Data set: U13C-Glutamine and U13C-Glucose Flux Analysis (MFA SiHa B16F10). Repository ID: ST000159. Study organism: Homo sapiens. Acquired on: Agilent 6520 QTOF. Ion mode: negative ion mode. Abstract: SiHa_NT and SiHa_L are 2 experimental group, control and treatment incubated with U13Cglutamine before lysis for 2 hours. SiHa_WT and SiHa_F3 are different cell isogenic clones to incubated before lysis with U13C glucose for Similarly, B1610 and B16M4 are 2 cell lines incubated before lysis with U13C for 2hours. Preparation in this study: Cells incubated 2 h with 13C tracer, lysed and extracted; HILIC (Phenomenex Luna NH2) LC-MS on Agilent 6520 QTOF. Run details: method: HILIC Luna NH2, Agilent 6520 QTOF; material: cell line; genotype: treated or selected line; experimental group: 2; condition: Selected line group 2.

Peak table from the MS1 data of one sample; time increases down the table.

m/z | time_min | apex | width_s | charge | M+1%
336.961 | 11.94 | 2.0e3 | 11 | - | -
233.924 | 11.94 | 1.6e3 | 87 | - | -
251.064 | 11.94 | 1.3e3 | 7 | - | -
532.981 | 11.94 | 1.2e3 | 40 | - | -
325.027 | 11.94 | 1.1e3 | 7 | - | -
146.028 | 11.95 | 2.4e3 | 35 | - | -
380.927 | 11.97 | 1.4e3 | 8 | - | -
183.005 | 11.97 | 1.1e3 | 48 | - | -
152.032 | 11.97 | 1.0e3 | 19 | - | -
450.979 | 11.99 | 2.0e3 | 53 | - | -
500.896 | 11.99 | 1.1e3 | 32 | - | -
551.029 | 11.99 | 1.0e3 | 21 | - | -
522.926 | 12.00 | 1.7e3 | 11 | - | -
233.045 | 12.00 | 1.1e3 | 16 | - | -
462.910 | 12.02 | 1.2e3 | 13 | - | -
522.919 | 12.04 | 1.6e3 | 8 | - | -
298.921 | 12.04 | 1.1e3 | 25 | - | -
464.898 | 12.04 | 1.0e3 | 21 | - | -
434.947 | 12.05 | 1.8e3 | 36 | - | -
362.968 | 12.07 | 2.3e3 | 28 | - | -
211.077 | 12.07 | 1.3e3 | 45 | - | -
336.907 | 12.09 | 2.6e3 | 89 | - | -
94.981 | 12.09 | 2.4e3 | 143 | - | -
314.926 | 12.09 | 1.8e3 | 17 | - | -
334.142 | 12.09 | 1.1e3 | 30 | - | -
456.837 | 12.09 | 1.0e3 | 8 | - | -
358.890 | 12.10 | 2.9e3 | 38 | - | -
234.926 | 12.10 | 1.3e3 | 8 | - | -
180.956 | 12.12 | 1.1e3 | 11 | - | -
440.925 | 12.17 | 2.7e3 | 15 | - | -
339.042 | 12.17 | 1.0e3 | 11 | - | -
380.924 | 12.19 | 1.3e3 | 21 | - | -
258.927 | 12.20 | 1.3e3 | 35 | - | -
235.180 | 12.20 | 1.3e3 | 32 | - | -
234.922 | 12.20 | 1.2e3 | 7 | - | -
304.934 | 12.20 | 1.1e3 | 55 | - | -
414.882 | 12.24 | 1.2e3 | 12 | - | -
164.976 | 12.25 | 1.8e3 | 30 | - | -
255.959 | 12.25 | 1.0e3 | 32 | - | -
314.923 | 12.27 | 1.4e3 | 10 | - | -
